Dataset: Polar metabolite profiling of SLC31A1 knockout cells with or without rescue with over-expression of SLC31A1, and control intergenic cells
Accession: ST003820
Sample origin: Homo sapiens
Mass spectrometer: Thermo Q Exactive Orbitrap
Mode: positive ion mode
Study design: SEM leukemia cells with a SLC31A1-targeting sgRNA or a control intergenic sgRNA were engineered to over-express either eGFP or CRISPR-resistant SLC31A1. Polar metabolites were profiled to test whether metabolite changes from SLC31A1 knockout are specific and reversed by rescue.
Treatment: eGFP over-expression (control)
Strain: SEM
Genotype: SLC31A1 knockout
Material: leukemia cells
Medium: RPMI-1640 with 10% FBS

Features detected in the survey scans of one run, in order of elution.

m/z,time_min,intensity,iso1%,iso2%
148.108,9.90,8.9e5,-,-
91.784,9.90,6.7e5,-,-
91.735,9.90,4.5e5,-,-
86.096,9.93,2.7e6,-,-
537.042,9.93,1.4e6,-,-
85.028,9.93,5.9e5,-,-
159.076,9.96,2.6e6,-,-
264.047,9.96,2.2e6,-,-
366.024,9.96,1.9e6,-,-
184.100,9.96,1.6e6,-,-
184.040,9.96,9.1e5,-,-
80.973,9.96,5.7e5,-,-
263.054,9.98,2.4e6,-,-
184.104,9.98,1.3e6,-,-
710.117,9.98,9.8e5,-,-
414.006,9.98,7.3e5,-,-
516.152,9.98,4.5e5,-,-
284.032,10.01,4.1e5,-,-
340.028,10.04,2.1e6,-,-
376.027,10.04,5.3e5,-,-
95.060,10.04,4.9e5,-,-
166.097,10.04,3.9e5,-,-
84.064,10.04,3.2e5,-,-
160.080,10.04,2.9e5,-,-
162.076,10.06,2.6e6,-,-
134.045,10.06,2.5e6,-,-
139.055,10.06,1.7e6,-,-
378.069,10.06,6.8e5,-,-
118.065,10.06,6.5e5,-,-
760.585,10.06,5.9e5,-,-
274.103,10.06,4.0e5,-,-
88.039,10.06,3.9e5,-,-
100.039,10.06,3.0e5,-,-
120.102,10.09,1.8e6,-,-
144.065,10.09,1.0e6,-,-
234.108,10.09,9.4e5,-,-
345.106,10.09,5.7e5,-,-
543.026,10.09,5.3e5,-,-
92.046,10.09,4.0e5,-,-
249.108,10.09,2.5e5,-,-
102.091,10.09,2.3e5,-,-
306.075,10.12,3.0e6,10,-
140.011,10.12,1.7e6,-,-
505.030,10.12,1.1e6,-,-
216.098,10.12,9.4e5,-,-
505.108,10.12,8.8e5,-,-
250.998,10.12,6.6e5,-,-
336.140,10.12,4.2e5,-,-
171.185,10.12,4.1e5,-,-
172.060,10.12,3.8e5,-,-
258.663,10.12,3.7e5,-,-
475.095,10.12,3.5e5,-,-
114.055,10.12,3.3e5,-,-
126.266,10.12,2.7e5,-,-
190.071,10.14,1.9e6,-,-
195.003,10.14,6.0e5,-,-
716.157,10.14,3.8e5,-,-
115.075,10.14,2.8e5,-,-
321.093,10.14,2.5e5,-,-
352.321,10.14,2.3e5,-,-
124.059,10.14,2.3e5,-,-
321.054,10.17,1.7e6,17,-
144.982,10.17,1.6e6,-,-
450.019,10.17,1.4e6,-,-
491.033,10.17,1.3e6,32,-
208.082,10.17,8.3e5,-,-
448.048,10.17,7.3e5,-,-
280.103,10.17,5.8e5,-,-
468.017,10.17,5.7e5,-,-
304.051,10.17,4.4e5,-,-
261.072,10.17,4.0e5,-,-
450.006,10.17,3.9e5,-,-
506.014,10.17,3.5e5,-,-
293.098,10.17,2.7e5,-,-
489.187,10.17,2.7e5,-,-
277.150,10.19,1.1e6,15,-
175.071,10.19,5.1e5,-,-
348.070,10.19,3.5e5,-,-
291.130,10.19,3.3e5,-,-
229.199,10.19,3.2e5,-,-
328.125,10.19,3.1e5,-,-
310.113,10.19,3.1e5,-,-
244.191,10.19,2.9e5,-,-
271.104,10.22,7.5e5,-,-
153.000,10.22,6.4e5,-,-
117.066,10.22,5.5e5,-,-
194.066,10.22,2.7e5,-,-
172.072,10.22,2.6e5,-,-
134.081,10.22,2.3e5,-,-
111.055,10.25,7.4e5,-,-
112.050,10.25,6.5e5,-,-
166.080,10.25,5.3e5,-,-
431.073,10.25,5.2e5,-,-
116.082,10.25,3.6e5,-,-
199.071,10.25,3.0e5,-,-
128.082,10.25,2.8e5,-,-
173.128,10.25,2.3e5,-,-
259.092,10.27,2.8e6,10,-
165.088,10.27,2.5e6,-,-
275.135,10.27,1.0e6,-,-
